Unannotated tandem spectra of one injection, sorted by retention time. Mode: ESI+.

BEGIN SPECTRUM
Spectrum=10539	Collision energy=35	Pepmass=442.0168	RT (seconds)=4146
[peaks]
138.0907	15
149.1391	14
161.9810	12
169.1320	13
181.1990	42
195.1632	37
223.2580	28
239.0584	13
251.1192	19
253.1210	23
297.0410	19
309.2579	29
311.1461	35
327.1976	30
333.3125	34
337.1827	23
343.1645	15
353.2336	27
354.1405	31
365.3559	33
381.1436	16
382.9669	38
386.7109	13
395.3675	38
396.2075	21
398.2803	21
401.1085	44
405.3908	15
407.4791	32
408.6845	15
414.0857	41
414.9579	14
419.0907	43
423.2653	89
424.4565	100
425.2253	27
END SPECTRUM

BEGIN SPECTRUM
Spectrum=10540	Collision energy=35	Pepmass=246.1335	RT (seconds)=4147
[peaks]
161.1407	4
169.0035	14
175.0543	6
186.0928	4
190.1024	5
205.0574	57
211.1712	4
214.1805	20
229.1244	100
233.2097	4
END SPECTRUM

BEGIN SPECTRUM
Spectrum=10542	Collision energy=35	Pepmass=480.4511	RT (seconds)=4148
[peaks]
161.1895	5
195.0587	4
336.2645	5
357.2549	5
364.3818	11
373.3664	7
376.0891	10
401.3607	6
406.2686	5
420.2964	10
421.4117	16
423.2736	14
434.3678	9
435.4714	10
445.1257	11
448.5348	6
450.7703	5
462.5478	100
463.2379	57
471.4762	10
END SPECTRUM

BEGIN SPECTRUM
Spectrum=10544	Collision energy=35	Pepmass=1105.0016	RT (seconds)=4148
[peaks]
417.5043	15
937.9895	14
1038.4441	100
END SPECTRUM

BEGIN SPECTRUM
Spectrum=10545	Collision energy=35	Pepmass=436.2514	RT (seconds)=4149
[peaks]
137.0826	16
147.1265	5
157.0531	13
160.9588	11
177.0960	5
179.9265	7
181.0127	5
187.0612	5
223.0072	12
263.1766	8
265.1711	8
304.1138	8
306.3622	6
313.2263	13
321.2380	7
327.3691	6
332.1765	14
348.1996	13
355.3078	25
362.0466	18
373.0395	15
377.2762	5
385.0702	6
387.1299	6
391.3522	7
392.3242	6
393.2965	13
394.9056	13
401.3289	9
405.1718	6
406.1506	4
414.3681	5
417.3481	27
418.4280	100
419.1955	53
427.4582	10
END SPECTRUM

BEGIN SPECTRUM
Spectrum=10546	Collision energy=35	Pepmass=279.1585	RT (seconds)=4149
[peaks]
94.8901	15
99.0406	4
147.0959	6
149.0583	16
157.0499	10
160.9377	5
167.2181	9
173.1415	6
175.2026	4
177.1995	4
191.1187	4
193.0948	85
195.2005	18
197.2034	6
201.1092	24
203.2142	6
204.8184	59
207.0395	24
209.0429	13
219.2005	4
221.0955	74
224.7610	5
233.0819	14
235.0346	100
237.2534	24
239.0137	5
241.2998	6
243.1764	14
252.9198	29
261.1524	66
263.0689	52
END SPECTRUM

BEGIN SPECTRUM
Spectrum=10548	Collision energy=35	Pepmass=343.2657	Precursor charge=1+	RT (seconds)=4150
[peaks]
325.2461	100
END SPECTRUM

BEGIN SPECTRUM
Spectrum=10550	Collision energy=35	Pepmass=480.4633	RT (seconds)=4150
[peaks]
224.0080	6
263.2619	6
280.1206	6
304.2601	5
316.1843	9
325.1766	6
338.2271	10
350.0297	6
354.3510	9
364.2766	5
380.1707	6
382.3034	10
392.3514	18
397.8956	6
411.2779	5
423.2516	11
424.1581	13
429.1964	9
434.1647	5
435.2047	7
444.8873	25
462.2919	58
463.2527	100
END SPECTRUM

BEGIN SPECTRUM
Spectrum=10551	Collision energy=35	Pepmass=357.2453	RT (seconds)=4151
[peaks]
245.1667	8
269.1322	7
311.2494	8
321.3096	9
339.2873	100
END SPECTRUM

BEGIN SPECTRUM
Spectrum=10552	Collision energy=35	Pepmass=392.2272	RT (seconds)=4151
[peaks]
120.8965	6
122.9785	7
148.9177	100
150.0341	61
166.9529	35
167.8645	15
179.2020	4
219.0746	6
223.2852	5
243.1234	4
248.2920	8
266.0648	6
278.9229	21
279.9245	26
296.1092	7
304.2689	5
305.2841	11
316.2251	14
320.1986	4
333.2119	5
343.0895	5
351.0500	9
357.1379	10
374.2895	83
375.0808	38
END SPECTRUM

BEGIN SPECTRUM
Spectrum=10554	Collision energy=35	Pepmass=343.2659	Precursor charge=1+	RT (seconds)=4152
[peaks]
307.1863	4
325.2238	100
END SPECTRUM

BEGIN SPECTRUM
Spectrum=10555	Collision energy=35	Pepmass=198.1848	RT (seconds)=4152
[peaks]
66.9931	15
68.9852	54
70.9957	14
71.9971	19
78.9758	29
81.0201	56
82.0617	8
82.9608	100
84.9376	10
86.0116	27
93.0327	52
94.8882	54
96.0457	7
97.0528	97
98.8924	5
100.0312	40
106.9843	68
108.9850	16
110.0634	8
111.0541	36
114.0891	21
121.1142	59
122.9647	8
125.1045	21
128.1005	39
135.0797	12
138.0674	10
138.9628	11
142.0923	8
156.1013	13
156.9666	7
163.0368	23
170.0235	7
177.0183	4
180.1674	25
181.1658	12
END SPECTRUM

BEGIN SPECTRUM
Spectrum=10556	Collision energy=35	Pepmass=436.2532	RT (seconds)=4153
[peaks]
136.9724	7
150.9924	14
179.1227	6
195.1621	8
208.1091	6
212.0312	8
230.2347	13
253.2678	8
283.2910	9
284.1038	11
284.7894	7
296.7281	7
313.1950	10
316.3229	6
328.7725	8
333.0720	13
340.2498	13
347.7644	11
353.6689	8
364.9538	14
368.9297	12
370.7032	18
377.2411	16
378.3918	8
380.2981	7
387.1388	8
390.2019	22
390.9264	26
395.3295	13
397.8330	12
401.0378	18
404.7400	14
418.3099	95
419.0932	100
424.6571	16
427.2687	13
END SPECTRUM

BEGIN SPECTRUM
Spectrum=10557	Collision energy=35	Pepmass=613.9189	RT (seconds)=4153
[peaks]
179.1475	9
223.1022	10
266.9985	24
279.0383	23
321.0329	10
327.0511	9
341.1034	16
355.3069	12
357.2289	17
368.9778	17
371.3807	13
414.9929	9
425.2885	30
441.4199	23
448.0632	15
454.9005	20
463.3875	21
465.2495	9
479.0112	9
483.4907	63
484.2527	10
495.6575	19
497.3045	13
504.4335	12
511.9665	15
523.0993	8
524.2404	20
539.5986	9
541.2114	21
546.0314	11
553.3514	31
567.4416	18
568.1758	12
589.2299	9
595.7224	100
596.4977	21
END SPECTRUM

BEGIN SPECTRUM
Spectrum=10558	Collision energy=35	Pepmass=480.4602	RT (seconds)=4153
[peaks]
297.1492	5
327.2094	4
363.0383	7
365.2867	4
381.3803	5
421.1817	5
447.3453	5
462.9407	100
END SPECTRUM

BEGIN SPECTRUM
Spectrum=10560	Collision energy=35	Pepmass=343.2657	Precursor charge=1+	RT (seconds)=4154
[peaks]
325.2447	100
END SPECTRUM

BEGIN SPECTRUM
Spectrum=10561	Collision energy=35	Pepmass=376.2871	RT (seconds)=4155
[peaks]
123.0288	9
125.1344	10
141.0617	16
148.9601	15
167.1634	5
169.0499	10
203.1586	8
209.1010	6
233.1237	8
255.2649	23
256.9570	5
262.9661	5
263.8647	7
265.1918	10
267.2327	8
269.1179	6
298.2630	7
302.2788	7
305.0530	17
310.1282	5
311.0825	4
313.0750	9
318.1863	4
319.2506	9
326.9227	15
330.7350	11
334.3641	8
335.7084	6
341.4152	24
345.0343	15
348.2465	15
349.4114	6
358.3890	100
359.1029	53
367.2867	7
END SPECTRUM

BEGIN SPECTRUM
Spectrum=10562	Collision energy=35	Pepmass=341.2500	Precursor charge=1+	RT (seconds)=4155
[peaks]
305.2460	6
323.1790	100
END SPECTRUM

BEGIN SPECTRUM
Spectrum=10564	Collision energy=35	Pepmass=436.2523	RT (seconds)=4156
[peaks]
161.1184	14
181.0257	5
221.2469	7
258.1386	4
259.3197	6
280.1056	6
292.7633	11
294.3039	11
309.2129	6
312.2603	4
319.0604	10
320.1398	8
335.9556	7
347.2043	37
373.1330	8
377.3473	17
390.0775	25
390.9333	32
394.8922	11
400.9913	12
405.2920	4
412.9633	17
419.3018	100
427.3293	5
END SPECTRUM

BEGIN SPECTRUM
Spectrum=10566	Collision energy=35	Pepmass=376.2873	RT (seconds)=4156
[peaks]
111.0670	10
115.1132	10
122.8394	18
125.1344	6
137.0445	6
156.9469	5
169.1419	11
183.2300	9
186.1628	7
191.0421	5
202.8836	15
242.2879	5
243.0292	16
245.8281	6
246.9434	10
256.3065	29
257.2209	8
273.0828	8
280.3498	7
283.0102	9
284.2128	4
285.3206	14
287.2155	8
302.2567	6
303.0235	6
303.7086	8
316.0089	7
317.0215	7
318.2253	10
329.2305	7
334.9101	6
340.9321	100
345.0891	16
357.4351	7
358.4377	86
359.3050	10
END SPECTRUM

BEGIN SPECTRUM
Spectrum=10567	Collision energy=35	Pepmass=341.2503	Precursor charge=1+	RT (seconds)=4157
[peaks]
135.0705	5
247.3088	7
305.2600	8
323.1977	100
END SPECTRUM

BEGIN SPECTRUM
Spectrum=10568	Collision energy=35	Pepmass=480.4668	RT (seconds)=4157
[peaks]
322.0546	4
331.2975	7
335.2548	4
392.3404	7
416.0763	4
420.2329	6
421.3922	6
423.1393	4
444.4550	4
445.0585	5
462.5072	52
463.2332	100
END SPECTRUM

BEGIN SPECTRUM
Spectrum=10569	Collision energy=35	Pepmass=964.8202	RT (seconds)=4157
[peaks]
614.2375	61
644.7481	35
668.7452	68
818.2222	100
846.2930	40
918.6761	56
END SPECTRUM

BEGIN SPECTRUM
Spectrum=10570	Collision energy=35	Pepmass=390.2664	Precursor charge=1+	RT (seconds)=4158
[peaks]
122.0914	6
155.1706	9
168.8258	14
191.1357	7
195.2374	7
201.1606	9
203.0771	13
250.2795	11
251.0447	4
293.0171	13
311.2905	6
323.3611	9
327.1863	9
334.1112	4
341.2803	100
344.7599	7
348.8415	13
354.2278	5
355.1244	19
358.7499	16
372.0661	67
373.2150	53
380.6568	15
END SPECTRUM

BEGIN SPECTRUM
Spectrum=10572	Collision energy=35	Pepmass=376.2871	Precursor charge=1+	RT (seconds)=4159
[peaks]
112.9281	21
118.9323	6
121.1225	7
129.1056	8
136.8535	7
157.1200	6
159.0580	6
166.9920	5
182.0572	4
185.1451	10
186.9400	8
189.1914	5
193.0869	6
210.2200	7
243.0787	5
247.1999	20
255.2321	10
259.3256	9
291.0659	18
292.0141	11
293.3215	17
298.0260	5
299.3250	5
300.1547	6
309.2485	9
316.9064	6
327.0328	28
334.0224	4
334.8963	16
341.1461	100
345.2481	11
348.6522	14
349.7907	10
352.2791	4
359.3073	15
END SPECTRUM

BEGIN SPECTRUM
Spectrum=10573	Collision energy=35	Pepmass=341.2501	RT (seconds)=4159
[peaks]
247.2949	5
305.2995	5
323.2312	100
END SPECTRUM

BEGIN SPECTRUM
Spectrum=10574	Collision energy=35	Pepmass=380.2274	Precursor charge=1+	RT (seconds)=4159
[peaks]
129.1064	7
165.0452	13
195.0350	4
222.2165	4
227.2875	4
233.8199	10
235.2498	9
237.9837	4
246.0093	10
278.3176	5
313.2285	5
317.2261	6
321.2893	9
328.8875	5
339.0931	8
345.1236	14
352.2898	12
356.6944	10
362.1454	100
362.8684	27
371.6693	9
373.2711	4
376.2698	4
378.1858	4
END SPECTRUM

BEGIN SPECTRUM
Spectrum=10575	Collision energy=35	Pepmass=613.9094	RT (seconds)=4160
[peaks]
179.0808	17
221.1385	11
222.8444	8
251.2767	13
255.2928	10
268.9688	11
293.2454	21
326.2162	15
335.4089	10
341.1008	28
378.9681	14
383.3383	28
391.1352	30
398.2549	24
422.2630	9
424.8197	8
430.3227	13
435.1677	32
439.1649	32
454.9990	11
465.3583	9
468.1429	28
481.2649	13
497.2985	8
513.7199	28
515.0377	12
526.5093	21
534.8532	12
551.2034	14
553.3797	45
554.4930	11
569.7955	19
572.7405	13
581.6510	8
595.7060	75
596.4799	100
END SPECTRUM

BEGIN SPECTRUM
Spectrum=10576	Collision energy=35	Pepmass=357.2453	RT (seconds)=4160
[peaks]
245.0856	6
263.2524	6
321.3104	5
339.3206	100
348.4317	5
END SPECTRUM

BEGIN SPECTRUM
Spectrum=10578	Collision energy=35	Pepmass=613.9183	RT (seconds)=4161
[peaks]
179.1802	17
225.0450	28
252.8108	22
265.0699	53
295.2421	22
325.3192	77
357.8954	18
367.1331	23
370.2892	18
381.3256	28
393.2859	37
411.2704	15
437.3205	33
441.3953	37
444.5274	28
447.2964	31
477.3572	19
483.3090	24
485.3743	40
497.2883	18
509.5161	34
522.2115	18
533.4861	28
539.3409	19
553.4857	95
554.5070	83
567.2170	30
570.5339	15
572.4098	27
573.2184	37
577.6758	50
578.4536	33
595.0284	26
596.1323	100
596.9182	21
598.3165	28
END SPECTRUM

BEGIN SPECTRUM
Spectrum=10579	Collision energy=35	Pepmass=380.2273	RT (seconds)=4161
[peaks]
185.1245	8
198.7818	4
214.2689	5
215.1701	6
221.9697	5
232.1018	4
234.1083	11
252.1618	7
254.2145	4
255.1862	5
256.2708	6
282.0152	6
285.2307	5
291.9806	10
294.1615	5
295.1771	5
296.2588	6
329.0645	15
330.7495	8
334.1529	25
334.8577	4
336.1382	12
339.0138	10
350.4331	15
361.3240	11
362.2391	100
363.1372	72
END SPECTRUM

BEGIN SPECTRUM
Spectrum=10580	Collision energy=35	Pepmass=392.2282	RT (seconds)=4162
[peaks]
143.1100	4
149.0021	100
150.0070	46
156.8219	4
166.9755	40
167.9928	13
229.0586	5
261.0136	11
278.8961	20
279.7370	10
283.0699	5
320.7142	6
325.1642	5
329.1589	6
347.9947	6
356.3033	9
364.0923	5
374.4082	35
375.3170	15
END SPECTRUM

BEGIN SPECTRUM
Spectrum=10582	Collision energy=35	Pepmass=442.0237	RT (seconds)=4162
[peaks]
166.9688	17
180.8485	15
220.9450	15
254.9745	24
267.1392	21
281.3434	19
292.3481	14
293.3387	21
295.3373	28
308.9705	30
310.1768	15
311.0362	14
325.2374	38
333.3138	28
339.1624	19
366.0870	30
368.3637	41
369.1130	74
370.1516	23
377.1898	66
379.3429	17
381.2812	46
382.2951	29
383.1485	16
390.9032	14
395.3656	23
396.4553	30
398.8087	22
401.4400	100
406.3402	15
411.3155	23
419.0469	41
423.3289	95
424.0764	29
424.7605	45
427.1818	21
END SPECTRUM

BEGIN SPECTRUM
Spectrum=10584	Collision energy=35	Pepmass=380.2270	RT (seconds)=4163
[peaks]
149.1360	7
156.9217	6
212.0669	17
225.9811	10
233.2839	5
234.1645	7
248.2414	12
251.9077	6
254.9241	5
294.3009	4
314.0086	4
318.6874	10
320.2528	6
321.9287	17
322.8025	18
324.3989	11
335.0766	5
337.0702	5
338.3893	6
339.1113	13
361.4303	20
362.2956	100
363.1591	52
371.0944	23
END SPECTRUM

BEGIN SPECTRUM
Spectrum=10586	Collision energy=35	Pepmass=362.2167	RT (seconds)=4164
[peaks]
110.9787	9
119.0666	9
138.1324	11
177.1977	5
180.1669	7
180.9277	13
191.8807	17
199.2182	5
205.1034	5
229.1567	9
234.9850	13
245.2150	9
264.1272	5
265.8105	7
289.3285	6
299.2365	16
302.3266	7
305.2783	8
309.3233	11
311.0121	5
316.1333	6
317.9512	9
321.0324	8
326.2801	46
327.0268	6
331.0479	12
344.1055	100
344.8558	36
END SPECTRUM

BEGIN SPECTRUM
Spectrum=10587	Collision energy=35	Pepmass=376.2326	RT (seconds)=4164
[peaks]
138.9641	5
156.9713	7
180.8964	10
189.1488	14
195.1868	4
199.1465	7
214.9937	8
218.9524	4
221.0278	5
226.2330	13
233.1401	15
235.0581	10
240.7438	4
256.1025	37
257.0237	11
261.1129	6
266.2347	8
276.1530	7
286.3145	6
288.3442	4
292.1179	4
301.1920	4
309.9990	5
312.6805	21
323.2838	5
326.8566	12
333.2105	13
340.9019	68
348.4147	10
350.2907	5
356.9769	7
358.3412	100
359.2021	35
END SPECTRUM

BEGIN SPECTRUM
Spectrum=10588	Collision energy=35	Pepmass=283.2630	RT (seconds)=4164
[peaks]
80.9772	9
93.0837	4
94.9718	18
96.9560	8
109.0899	14
111.0802	5
120.9419	12
122.9818	19
134.9901	11
137.0263	6
140.9646	5
149.1414	22
154.9594	7
167.0222	4
177.1248	14
183.0501	5
191.1284	8
213.1314	6
223.0946	12
224.9831	14
237.2253	6
241.1709	10
242.1706	13
247.2736	54
265.1325	100
267.1220	6
END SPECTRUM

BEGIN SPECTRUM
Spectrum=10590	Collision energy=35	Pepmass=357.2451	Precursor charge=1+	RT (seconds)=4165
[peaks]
229.0372	5
251.1959	11
265.0486	5
271.1535	7
285.1652	11
313.1688	11
323.2819	21
331.0450	8
341.1454	100
341.7801	5
349.8614	5
END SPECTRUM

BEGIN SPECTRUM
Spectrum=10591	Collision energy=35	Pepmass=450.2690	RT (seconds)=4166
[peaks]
151.0791	4
153.9292	7
221.0629	5
250.0108	16
258.2127	32
267.3277	19
275.2043	10
299.0074	5
325.3732	16
338.2075	5
351.8224	17
362.1329	9
369.1054	10
370.9602	21
377.0375	6
381.0911	6
390.4596	16
392.4552	13
393.1726	8
398.4229	24
403.7237	17
405.2199	11
407.2635	18
414.2177	26
414.9672	7
432.1646	100
433.0598	33
441.9124	20
END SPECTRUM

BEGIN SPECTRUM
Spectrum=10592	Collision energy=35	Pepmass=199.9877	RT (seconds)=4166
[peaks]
158.8843	100
END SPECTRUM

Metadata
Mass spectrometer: LTQ-FT (Thermo Fisher Scientific)
This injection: a blank or control run
Project: LC-MS analysis of parsley
Repository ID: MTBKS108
